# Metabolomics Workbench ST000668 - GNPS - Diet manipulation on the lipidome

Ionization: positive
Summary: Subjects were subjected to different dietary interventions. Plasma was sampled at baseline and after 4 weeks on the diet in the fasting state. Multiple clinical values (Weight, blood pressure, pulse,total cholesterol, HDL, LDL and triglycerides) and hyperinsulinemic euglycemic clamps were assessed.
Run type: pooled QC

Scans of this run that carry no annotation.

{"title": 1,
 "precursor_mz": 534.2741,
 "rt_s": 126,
 "m_z": [433.152, 534.271, 474.266, 377.089, 489.213, 321.028, 513.360, 475.265, 473.261, 478.209],
 "intensity": [100, 45, 32, 30, 18, 10, 8, 6, 5, 4]}

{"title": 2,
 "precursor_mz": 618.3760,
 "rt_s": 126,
 "m_z": [589.323, 618.375, 88.113, 433.151, 534.272, 533.339, 474.262, 377.090, 534.339, 489.208],
 "intensity": [100, 51, 22, 15, 8, 8, 4, 4, 4, 2]}

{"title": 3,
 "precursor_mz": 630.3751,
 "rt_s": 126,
 "m_z": [589.323, 618.373, 630.372, 433.150, 618.479, 533.338, 534.275, 531.273, 377.088, 534.341],
 "intensity": [100, 82, 17, 14, 12, 10, 9, 6, 4, 4]}

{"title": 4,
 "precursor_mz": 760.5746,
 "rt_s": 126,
 "m_z": [760.572, 589.323, 618.374, 630.374, 547.330, 433.151, 618.472, 133.085, 534.273, 533.337],
 "intensity": [100, 72, 65, 14, 12, 10, 7, 7, 5, 5]}

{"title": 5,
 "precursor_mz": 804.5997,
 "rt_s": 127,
 "m_z": [760.573, 804.597, 589.323, 618.375, 547.328, 630.376, 591.356, 133.085, 433.151, 177.110],
 "intensity": [100, 92, 42, 38, 17, 10, 9, 7, 6, 6]}

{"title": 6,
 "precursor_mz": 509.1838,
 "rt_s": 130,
 "m_z": [482.403, 283.174, 465.376, 509.183, 482.361, 492.223, 184.072, 436.161, 177.111, 379.093],
 "intensity": [100, 49, 23, 22, 20, 7, 4, 4, 4, 4]}

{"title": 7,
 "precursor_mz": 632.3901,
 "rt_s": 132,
 "m_z": [632.389, 530.355, 471.281, 509.375, 102.128, 482.399, 509.182, 274.271, 299.255, 492.222],
 "intensity": [100, 90, 45, 34, 17, 14, 12, 10, 5, 4]}

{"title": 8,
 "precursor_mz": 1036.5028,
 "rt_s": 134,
 "m_z": [531.273, 576.330, 548.298, 1036.506, 397.200, 553.255, 263.128, 119.085, 411.180, 307.117],
 "intensity": [100, 55, 30, 19, 9, 9, 6, 5, 4, 2]}

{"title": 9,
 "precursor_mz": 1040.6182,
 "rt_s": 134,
 "m_z": [531.272, 510.354, 548.298, 1036.506, 576.330, 1040.620, 553.252, 397.200, 411.179, 547.270],
 "intensity": [100, 80, 34, 26, 25, 14, 7, 6, 3, 3]}

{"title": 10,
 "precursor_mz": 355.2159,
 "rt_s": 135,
 "m_z": [313.202, 331.213, 301.210, 274.270, 295.194, 349.218, 199.132, 56.971, 301.176],
 "intensity": [100, 77, 76, 25, 11, 8, 6, 4, 4]}

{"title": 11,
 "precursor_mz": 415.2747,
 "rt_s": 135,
 "m_z": [355.279, 313.202, 331.214, 301.210, 355.226, 295.191, 373.258, 415.277, 355.251, 373.227],
 "intensity": [100, 40, 40, 15, 9, 8, 8, 7, 5, 5]}

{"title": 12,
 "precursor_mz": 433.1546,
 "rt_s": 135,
 "m_z": [355.280, 331.214, 313.203, 433.151, 415.278, 377.093, 301.209, 373.257, 321.028, 355.211],
 "intensity": [100, 45, 40, 36, 16, 13, 12, 8, 5, 5]}

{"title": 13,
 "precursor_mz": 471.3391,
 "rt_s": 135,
 "m_z": [355.280, 433.151, 331.213, 313.204, 471.345, 377.087, 373.263, 415.280, 321.029, 355.251],
 "intensity": [100, 73, 45, 37, 32, 22, 22, 21, 19, 17]}

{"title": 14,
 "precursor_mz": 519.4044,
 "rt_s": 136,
 "m_z": [508.371, 355.280, 433.153, 491.219, 471.343, 435.158, 331.212, 377.091, 415.307, 321.026],
 "intensity": [100, 32, 24, 12, 11, 10, 8, 8, 8, 7]}

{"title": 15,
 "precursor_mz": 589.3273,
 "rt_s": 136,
 "m_z": [589.324, 59.063, 508.372, 355.280, 433.151, 519.397, 471.341, 415.293, 491.220, 331.213],
 "intensity": [100, 22, 16, 5, 4, 4, 3, 2, 2, 1]}

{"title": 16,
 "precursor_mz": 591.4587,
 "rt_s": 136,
 "m_z": [589.324, 589.427, 591.452, 508.371, 59.062, 355.284, 519.406, 433.151, 471.343, 415.306],
 "intensity": [100, 19, 18, 12, 4, 3, 3, 3, 1, 1]}

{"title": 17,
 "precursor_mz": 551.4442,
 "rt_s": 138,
 "m_z": [546.351, 487.279, 531.271, 489.214, 341.304, 146.980, 377.088, 534.287, 433.152, 119.084],
 "intensity": [100, 30, 18, 13, 10, 8, 8, 7, 7, 5]}

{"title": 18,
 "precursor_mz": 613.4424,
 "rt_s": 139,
 "m_z": [577.479, 584.472, 595.491, 559.469, 578.482, 596.494, 279.232, 391.356, 560.473, 435.346],
 "intensity": [100, 97, 61, 50, 48, 36, 24, 23, 22, 22]}

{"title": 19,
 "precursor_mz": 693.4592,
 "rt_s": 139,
 "m_z": [617.473, 677.478, 693.451, 633.440, 617.175, 653.544, 573.416, 584.474, 578.484, 577.477],
 "intensity": [100, 26, 15, 12, 8, 7, 5, 4, 4, 4]}

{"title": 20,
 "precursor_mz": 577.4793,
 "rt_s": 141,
 "m_z": [524.369, 184.072, 532.274, 577.479, 119.085, 506.358, 120.088, 559.466, 398.201, 339.219],
 "intensity": [100, 33, 15, 10, 8, 7, 3, 3, 2, 2]}

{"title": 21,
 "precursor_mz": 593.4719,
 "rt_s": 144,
 "m_z": [540.445, 576.330, 531.272, 593.471, 327.200, 558.455, 576.467, 397.199, 263.128, 523.419],
 "intensity": [100, 77, 72, 53, 21, 16, 12, 11, 10, 7]}

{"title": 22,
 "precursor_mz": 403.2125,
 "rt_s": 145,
 "m_z": [403.209, 339.221, 343.201, 361.195, 125.093, 276.203, 119.084, 191.176, 59.068],
 "intensity": [100, 31, 30, 20, 6, 6, 6, 3, 3]}

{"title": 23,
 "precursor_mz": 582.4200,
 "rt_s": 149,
 "m_z": [524.371, 546.353, 487.279, 562.324, 184.073, 582.425, 503.254, 341.305, 506.361, 562.381],
 "intensity": [100, 84, 66, 38, 12, 12, 7, 5, 4, 3]}

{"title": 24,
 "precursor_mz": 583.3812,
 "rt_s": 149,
 "m_z": [219.174, 524.370, 583.385, 546.351, 487.278, 525.373, 562.325, 184.072, 506.360, 503.252],
 "intensity": [100, 53, 51, 26, 17, 16, 12, 7, 3, 2]}

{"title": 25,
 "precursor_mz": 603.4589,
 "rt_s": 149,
 "m_z": [584.472, 219.174, 583.383, 371.229, 584.385, 220.177, 595.439, 524.368, 339.218, 603.458],
 "intensity": [100, 39, 31, 30, 27, 26, 16, 15, 13, 12]}

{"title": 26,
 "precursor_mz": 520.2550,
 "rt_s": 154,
 "m_z": [457.349, 503.230, 377.090, 433.152, 321.028, 520.259, 503.407, 147.020, 184.073],
 "intensity": [100, 14, 12, 6, 4, 3, 2, 1, 1]}

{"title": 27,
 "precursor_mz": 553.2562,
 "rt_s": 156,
 "m_z": [553.252, 550.380, 413.321, 195.122, 391.340, 184.072, 533.276, 408.365, 532.366, 134.066],
 "intensity": [100, 96, 70, 38, 34, 32, 26, 20, 7, 5]}

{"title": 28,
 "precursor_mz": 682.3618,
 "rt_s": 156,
 "m_z": [682.361, 581.241, 637.304, 525.179, 393.086, 337.024, 469.117],
 "intensity": [100, 73, 44, 27, 8, 7, 5]}

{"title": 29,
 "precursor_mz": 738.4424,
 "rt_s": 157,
 "m_z": [695.356, 682.361, 637.302, 581.241, 102.128, 525.177],
 "intensity": [100, 18, 13, 7, 7, 2]}

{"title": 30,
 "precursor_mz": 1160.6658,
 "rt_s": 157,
 "m_z": [524.369, 695.354, 738.418, 1160.663, 637.304, 682.359, 581.240, 506.356],
 "intensity": [100, 41, 37, 17, 8, 7, 4, 1]}

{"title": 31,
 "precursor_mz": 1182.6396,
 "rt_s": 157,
 "m_z": [524.369, 546.352, 1182.641, 695.356, 1160.663, 738.417, 637.302, 682.358, 581.242, 545.414],
 "intensity": [100, 38, 27, 18, 16, 15, 4, 3, 2, 1]}

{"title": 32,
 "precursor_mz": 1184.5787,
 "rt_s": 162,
 "m_z": [531.274, 637.304, 675.259, 548.299, 397.200, 654.329, 581.241, 411.179, 119.085, 307.117],
 "intensity": [100, 12, 11, 9, 4, 4, 2, 2, 2, 1]}

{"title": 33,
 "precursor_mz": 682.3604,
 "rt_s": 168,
 "m_z": [682.361, 659.286, 637.303, 581.240, 525.178],
 "intensity": [100, 46, 17, 9, 2]}

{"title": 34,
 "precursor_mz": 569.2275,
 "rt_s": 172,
 "m_z": [531.271, 569.227, 119.084, 263.126, 397.197, 133.064, 411.176, 282.277, 307.115, 235.147],
 "intensity": [100, 16, 15, 10, 10, 10, 8, 5, 4, 3]}

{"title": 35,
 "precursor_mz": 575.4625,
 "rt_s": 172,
 "m_z": [531.271, 569.227, 263.125, 397.199, 411.183, 307.116, 575.470, 282.277, 133.064, 243.098],
 "intensity": [100, 29, 10, 9, 8, 6, 6, 4, 3, 2]}

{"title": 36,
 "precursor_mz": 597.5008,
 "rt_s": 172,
 "m_z": [531.272, 576.331, 397.200, 263.127, 119.084, 411.181, 569.230, 133.064, 307.117, 235.147],
 "intensity": [100, 32, 13, 12, 6, 5, 5, 4, 4, 2]}

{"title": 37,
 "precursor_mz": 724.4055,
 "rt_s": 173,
 "m_z": [637.303, 724.406, 581.240, 618.375, 531.270, 618.476, 576.327, 88.113, 525.176, 597.445],
 "intensity": [100, 58, 56, 45, 40, 20, 17, 14, 14, 11]}

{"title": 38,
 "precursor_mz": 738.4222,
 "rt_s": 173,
 "m_z": [724.407, 637.301, 581.241, 618.375, 531.271, 618.477, 576.330, 738.425, 525.175, 597.439],
 "intensity": [100, 74, 39, 36, 24, 20, 12, 10, 9, 8]}

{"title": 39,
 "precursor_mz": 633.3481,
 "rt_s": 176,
 "m_z": [539.254, 633.344, 556.273, 483.194, 159.080, 556.441, 59.063, 231.077, 616.171, 175.014],
 "intensity": [100, 14, 12, 10, 8, 6, 4, 3, 2, 2]}

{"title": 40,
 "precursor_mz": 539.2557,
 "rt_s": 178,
 "m_z": [184.072, 508.374, 539.252, 159.080, 520.377, 391.280, 175.016, 521.375, 483.186, 185.075],
 "intensity": [100, 83, 69, 36, 30, 13, 9, 9, 7, 7]}

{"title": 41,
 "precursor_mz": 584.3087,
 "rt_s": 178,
 "m_z": [538.384, 539.254, 539.388, 584.310, 159.080, 508.370, 184.072, 483.190, 520.369, 175.015],
 "intensity": [100, 66, 44, 35, 34, 26, 20, 10, 7, 6]}

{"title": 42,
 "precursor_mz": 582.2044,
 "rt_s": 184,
 "m_z": [554.257, 371.100, 355.067, 430.386, 299.059, 554.172, 311.292, 223.063, 582.204, 420.184],
 "intensity": [100, 19, 12, 7, 5, 4, 4, 4, 4, 4]}

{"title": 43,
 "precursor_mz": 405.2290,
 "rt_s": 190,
 "m_z": [327.288, 149.023, 351.306, 345.298, 341.234, 383.330, 359.248, 167.033, 383.255, 253.251],
 "intensity": [100, 99, 46, 37, 22, 17, 16, 15, 15, 12]}

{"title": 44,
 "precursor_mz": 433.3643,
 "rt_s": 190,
 "m_z": [327.287, 413.263, 345.298, 351.309, 149.022, 383.278, 391.283, 383.334, 405.344, 341.233],
 "intensity": [100, 77, 53, 37, 28, 19, 16, 15, 14, 14]}

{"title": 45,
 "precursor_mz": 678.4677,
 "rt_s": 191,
 "m_z": [599.464, 219.174, 678.469, 597.400, 184.072, 220.177, 597.445, 559.471, 580.373, 221.178],
 "intensity": [100, 74, 54, 43, 21, 13, 10, 8, 6, 5]}

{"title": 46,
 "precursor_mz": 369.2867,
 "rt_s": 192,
 "m_z": [369.285, 329.244, 341.242, 341.107, 302.300, 341.353, 341.263, 341.078, 329.294],
 "intensity": [100, 49, 21, 14, 6, 3, 2, 2, 2]}

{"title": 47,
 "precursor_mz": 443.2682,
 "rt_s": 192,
 "m_z": [369.287, 341.236, 359.243, 329.244, 443.268, 401.253, 323.224, 345.228, 383.251, 327.220],
 "intensity": [100, 38, 29, 24, 11, 10, 9, 8, 8, 5]}

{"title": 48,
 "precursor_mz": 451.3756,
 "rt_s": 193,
 "m_z": [369.286, 341.234, 359.244, 451.370, 329.241, 327.218, 443.263, 443.335, 383.286, 383.246],
 "intensity": [100, 78, 37, 32, 25, 19, 19, 19, 19, 18]}

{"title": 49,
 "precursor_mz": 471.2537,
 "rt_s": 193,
 "m_z": [369.287, 451.375, 341.235, 359.243, 329.244, 383.283, 327.222, 401.285, 443.264, 443.342],
 "intensity": [100, 69, 59, 34, 26, 21, 20, 18, 18, 17]}

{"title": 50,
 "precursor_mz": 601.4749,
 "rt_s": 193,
 "m_z": [601.478, 369.285, 451.376, 471.257, 359.244, 341.235, 383.283, 443.265, 443.338, 401.293],
 "intensity": [100, 91, 58, 52, 44, 44, 32, 28, 27, 24]}

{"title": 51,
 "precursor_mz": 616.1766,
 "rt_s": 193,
 "m_z": [369.287, 601.479, 443.336, 451.373, 471.251, 616.175, 341.235, 383.283, 401.293, 443.267],
 "intensity": [100, 86, 42, 41, 30, 28, 28, 27, 19, 16]}

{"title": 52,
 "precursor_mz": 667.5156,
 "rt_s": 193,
 "m_z": [619.488, 667.514, 619.329, 339.250, 601.473, 616.172, 369.287, 607.491, 341.235, 451.373],
 "intensity": [100, 21, 15, 13, 13, 9, 8, 7, 7, 4]}

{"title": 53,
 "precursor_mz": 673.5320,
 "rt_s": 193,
 "m_z": [619.484, 667.514, 329.241, 673.531, 601.475, 619.332, 341.235, 339.249, 369.284, 607.491],
 "intensity": [100, 31, 24, 13, 13, 11, 10, 9, 7, 6]}

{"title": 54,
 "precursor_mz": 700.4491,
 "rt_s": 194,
 "m_z": [619.488, 329.241, 667.515, 673.532, 700.450, 601.478, 619.323, 369.283, 341.236, 367.282],
 "intensity": [100, 55, 39, 22, 18, 17, 12, 12, 11, 10]}

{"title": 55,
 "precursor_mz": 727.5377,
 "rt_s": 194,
 "m_z": [667.515, 619.488, 329.240, 443.265, 607.494, 673.533, 700.449, 341.235, 383.248, 601.474],
 "intensity": [100, 47, 22, 20, 20, 14, 11, 9, 8, 7]}

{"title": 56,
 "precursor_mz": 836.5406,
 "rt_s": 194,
 "m_z": [667.513, 619.488, 836.538, 443.265, 329.240, 607.495, 341.234, 327.220, 700.447, 601.480],
 "intensity": [100, 38, 20, 16, 14, 12, 11, 9, 9, 8]}

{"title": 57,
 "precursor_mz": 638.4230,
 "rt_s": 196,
 "m_z": [602.353, 638.424, 59.062, 602.480, 384.186, 219.173],
 "intensity": [100, 47, 19, 9, 2, 2]}

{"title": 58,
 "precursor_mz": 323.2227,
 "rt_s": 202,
 "m_z": [323.222, 177.039, 56.968],
 "intensity": [100, 12, 7]}

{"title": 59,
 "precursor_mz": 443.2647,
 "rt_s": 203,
 "m_z": [149.023, 391.282, 341.235, 359.248, 167.034, 250.177, 383.282, 236.162, 408.308, 279.158],
 "intensity": [100, 55, 35, 21, 20, 16, 11, 11, 11, 10]}

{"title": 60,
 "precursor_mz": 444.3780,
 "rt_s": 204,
 "m_z": [341.235, 59.063, 391.287, 359.244, 383.281, 444.383, 149.023, 401.292, 383.244, 408.306],
 "intensity": [100, 76, 66, 54, 44, 43, 27, 26, 26, 25]}
